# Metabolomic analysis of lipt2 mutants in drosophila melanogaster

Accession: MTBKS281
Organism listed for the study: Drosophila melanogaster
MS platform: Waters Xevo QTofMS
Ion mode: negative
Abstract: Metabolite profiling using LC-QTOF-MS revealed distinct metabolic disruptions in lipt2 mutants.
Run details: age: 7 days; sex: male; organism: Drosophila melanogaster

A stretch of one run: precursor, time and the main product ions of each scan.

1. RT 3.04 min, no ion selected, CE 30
59.0142   50
71.0097   15
78.9575   54
89.0308   8
92.9261   12
96.9695   100
98.9764   8
99.0081   27
101.0271   8
110.8956   15
112.9829   50
116.9304   12
116.9696   15
141.0184   19
152.9943   12
156.9869   27
166.0130   15
217.0127   35

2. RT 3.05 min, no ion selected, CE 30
59.0136   49
71.0178   12
78.9612   38
87.0057   17
96.9687   100
99.0159   25
101.0333   12
102.9973   12
108.8974   25
110.8981   12
112.9903   42
141.0208   12
142.9712   25
156.9785   21
166.0165   17
167.0223   17
195.0469   21
217.0053   29

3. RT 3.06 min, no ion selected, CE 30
59.0149   68
71.0165   19
78.9568   26
87.0086   12
96.9683   100
99.0059   54
112.9894   54
115.0016   12
127.0001   12
128.9636   12
129.0101   12
138.9770   14
141.0123   16
142.9647   23
156.9926   31
166.0185   16
170.9932   16
216.9997   23

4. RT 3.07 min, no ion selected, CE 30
57.0436   10
59.0175   86
71.0178   19
75.0113   10
78.9624   24
92.9466   10
96.9677   100
99.0089   67
111.0051   14
112.9932   67
118.9650   14
126.9951   24
156.9994   19
167.0222   14
173.0123   19
174.9947   19
217.0116   37
245.0474   14

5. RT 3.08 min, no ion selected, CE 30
59.0146   65
71.0157   35
78.9614   50
96.9712   68
99.0098   55
102.9510   15
103.0074   15
108.9000   15
112.9902   100
127.0042   20
128.9554   20
129.0222   25
132.9408   15
141.0172   30
142.9701   22
166.0146   25
173.0110   25
217.0102   44

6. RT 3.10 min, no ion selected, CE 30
59.0169   100
71.0082   19
78.9565   32
96.9720   58
99.0085   89
102.9926   19
111.0049   26
112.9860   70
113.9906   19
124.0084   19
127.0075   32
141.0128   58
145.0167   19
156.9792   26
166.0146   32
183.0218   19
194.9501   19
217.0052   32

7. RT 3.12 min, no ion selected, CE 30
59.0149   100
59.1629   14
60.0092   14
92.9337   29
96.9677   29
99.0112   71
110.9009   29
112.9876   29
116.9630   21
123.0135   21
124.0227   21
127.0036   43
141.0211   43
156.9838   36
166.0098   21
173.0105   36
202.9787   21
217.0084   21

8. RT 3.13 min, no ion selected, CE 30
59.0160   100
71.0168   25
78.9582   69
94.9138   22
96.9692   100
99.0106   53
108.9048   19
112.9868   69
124.0225   19
127.0059   19
132.9550   25
141.0102   25
142.9737   25
156.9837   37
173.0087   19
182.9686   19
202.9940   19
217.0038   37

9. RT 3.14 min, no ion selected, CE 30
59.0173   100
71.0168   11
78.9609   42
92.9314   11
96.9700   42
99.0134   42
101.0185   16
112.9890   26
116.9306   11
127.0077   21
141.0187   26
142.9780   16
156.9926   47
166.0138   20
173.0246   21
216.9988   16
259.0175   21
290.8705   16

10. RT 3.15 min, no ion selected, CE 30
59.0153   53
78.9566   32
94.9313   11
96.9698   100
108.8916   11
110.8984   10
112.9844   20
118.9359   13
127.0005   10
141.0103   13
156.9913   16
166.0098   10
173.0158   13
175.0143   10
216.9988   10
245.0394   10
259.0183   16
302.7809   10

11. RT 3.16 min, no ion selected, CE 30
59.0142   27
71.0136   5
78.9573   30
86.9998   5
96.9689   100
99.0079   10
110.8924   8
112.9901   11
132.9429   8
138.9787   8
142.9894   10
156.9802   10
160.9720   8
173.0034   10
174.9851   10
195.0434   10
216.9967   15
259.0241   15

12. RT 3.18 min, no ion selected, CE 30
59.0143   22
78.9604   32
96.9697   100
99.0046   10
102.9997   4
108.9009   10
112.9884   12
118.9333   6
138.9789   12
142.9715   6
156.9877   9
160.9620   4
188.9794   4
199.0067   6
217.0036   7
236.9551   4
259.0179   32
518.9963   4

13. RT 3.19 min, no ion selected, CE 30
59.0138   14
78.9582   26
94.9305   3
96.9686   100
99.0106   5
101.0294   3
103.0019   5
108.9003   3
110.8967   3
112.9949   6
138.9787   11
141.0145   10
142.9861   3
160.8413   3
178.0325   4
198.9979   8
217.0062   9
259.0211   31

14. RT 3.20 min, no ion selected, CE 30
59.0153   17
71.0137   5
72.9408   3
78.9604   35
94.9283   4
96.9689   100
99.0034   3
101.0270   5
112.9901   9
118.9307   4
138.9772   10
141.0195   6
142.9862   5
156.9837   7
166.0122   7
216.9967   6
245.0358   4
259.0196   23

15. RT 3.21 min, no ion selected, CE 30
59.0222   5
70.9416   3
72.9467   4
78.9599   34
87.0071   3
96.9695   100
99.0136   8
99.9272   3
108.9079   3
112.9879   8
118.9189   3
132.9508   3
138.9797   11
141.0175   7
173.0204   4
198.9939   7
259.0215   24
289.0241   5

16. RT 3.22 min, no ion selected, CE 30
59.0171   18
70.9495   4
78.9608   27
96.9692   100
97.0034   4
99.0070   5
102.9202   3
103.0041   3
108.8982   3
112.9865   5
118.9156   5
138.9824   15
141.0172   5
160.9593   5
168.9789   4
199.0033   5
259.0182   18
289.0309   4

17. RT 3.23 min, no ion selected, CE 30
59.0186   8
70.9446   3
71.0138   3
78.9576   33
92.9263   5
94.9226   4
96.9680   100
108.9006   4
110.8989   4
134.8954   4
138.9782   13
156.9866   4
166.0172   4
168.8404   4
174.9937   4
199.0057   4
259.0259   20
289.0381   20

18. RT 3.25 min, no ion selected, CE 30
59.0138   11
70.9495   5
78.9588   28
96.9696   100
101.0168   3
108.9060   5
110.8934   5
112.9893   4
118.9148   11
138.9753   9
141.0195   4
154.8978   3
166.0159   3
168.8461   3
168.9887   3
198.9967   9
259.0292   22
289.0371   11

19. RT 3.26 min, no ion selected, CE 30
59.0139   4
70.9442   6
72.9408   3
78.9606   26
87.0093   4
96.9703   100
98.9990   4
108.9028   5
110.8982   4
112.9853   4
118.9170   4
134.8992   4
138.9838   8
141.0140   4
199.0014   6
208.8670   4
259.0243   18
289.0329   5

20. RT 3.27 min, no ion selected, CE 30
59.0125   9
70.9483   4
78.9584   26
92.9291   5
94.9219   4
96.9687   100
98.9919   3
108.9060   5
110.8980   3
112.9923   3
138.9854   4
156.9891   5
168.9910   4
192.0514   4
199.0001   4
217.0000   5
259.0243   27
289.0204   5

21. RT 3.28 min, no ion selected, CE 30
59.0161   7
70.9483   2
72.9408   5
78.9600   33
80.9729   7
92.9258   3
94.9330   5
96.9685   100
98.0298   3
108.8994   3
110.8981   6
138.9795   13
173.0141   4
178.0429   4
192.0574   3
198.9936   4
217.0121   3
259.0224   24

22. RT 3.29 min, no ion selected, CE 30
59.0170   7
70.9487   6
72.9477   5
78.9599   53
80.9804   4
92.9246   7
96.9693   100
108.9001   4
110.9002   6
138.9724   9
156.9857   5
168.9944   6
171.0092   11
178.0404   4
192.0532   4
199.0021   4
217.0001   4
259.0283   13

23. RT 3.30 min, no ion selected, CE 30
59.0143   10
70.9416   2
72.9441   4
78.9601   100
92.9271   2
96.9684   60
108.9030   5
110.8997   3
118.9156   5
138.9792   4
168.9991   3
171.0049   37
192.0554   4
245.0564   2
259.0161   14

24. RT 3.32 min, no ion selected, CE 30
59.0161   2
78.9592   100
96.9702   23
108.9013   2
171.0059   48
172.0073   3
193.0229   2
259.0253   5

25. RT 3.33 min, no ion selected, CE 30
78.9593   100
96.9694   17
171.0052   62
172.0089   4
259.0235   2
343.0149   7
380.9755   3

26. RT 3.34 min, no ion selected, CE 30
78.9595   100
96.9700   10
171.0050   70
172.0093   3
343.0186   7
380.9781   3

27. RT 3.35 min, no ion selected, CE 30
78.9589   100
96.9679   13
171.0049   76
172.0062   3
259.0220   2
343.0180   8
380.9770   4
445.0511   3

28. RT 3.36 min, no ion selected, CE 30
78.9598   100
96.9687   9
103.0006   2
171.0049   63
172.0063   2
343.0211   7
380.9713   3
445.0474   5

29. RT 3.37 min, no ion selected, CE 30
78.9589   100
96.9687   17
103.0053   2
171.0062   65
172.0096   4
259.0272   2
343.0229   4
380.9777   4
445.0524   9

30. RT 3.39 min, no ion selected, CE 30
59.0160   3
70.9455   2
78.9598   100
96.9684   16
103.0021   4
171.0072   56
172.0059   3
259.0295   3
445.0553   9
